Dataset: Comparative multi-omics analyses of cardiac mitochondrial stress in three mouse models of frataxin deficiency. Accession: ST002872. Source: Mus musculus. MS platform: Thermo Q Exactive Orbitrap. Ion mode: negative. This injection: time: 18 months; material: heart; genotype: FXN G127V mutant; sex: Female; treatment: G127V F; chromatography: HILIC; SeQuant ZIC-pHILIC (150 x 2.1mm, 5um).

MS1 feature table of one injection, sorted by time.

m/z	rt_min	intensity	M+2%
282.084	8.40	1.3e5	-
171.020	8.40	6.0e4	-
217.083	8.40	5.5e4	-
173.045	8.40	2.8e4	-
196.073	8.40	2.6e4	-
280.042	8.40	2.1e4	-
100.012	8.40	2.0e4	-
89.034	8.43	6.8e4	-
272.045	8.43	4.3e4	-
196.059	8.43	4.0e4	-
200.020	8.43	3.8e4	-
201.013	8.43	2.8e4	-
216.087	8.43	2.8e4	-
354.048	8.43	2.2e4	-
142.998	8.45	1.3e5	-
121.944	8.45	3.2e4	-
147.066	8.47	6.3e4	-
150.000	8.47	4.9e4	-
263.015	8.47	3.7e4	-
143.021	8.47	3.7e4	-
195.933	8.47	3.2e4	-
272.026	8.47	2.6e4	-
162.077	8.47	2.1e4	-
154.998	8.47	1.6e4	-
152.002	8.49	1.3e5	-
152.029	8.49	8.0e4	-
104.046	8.49	3.6e4	-
151.007	8.49	2.5e4	-
271.042	8.49	1.8e4	-
211.082	8.51	6.7e4	-
231.098	8.51	3.8e4	-
150.042	8.51	2.3e4	-
208.061	8.51	2.1e4	-
103.050	8.51	1.8e4	-
179.014	8.51	1.7e4	-
209.949	8.53	6.3e4	-
237.008	8.53	5.2e4	-
154.025	8.53	4.8e4	-
217.052	8.53	2.9e4	-
277.024	8.53	2.8e4	-
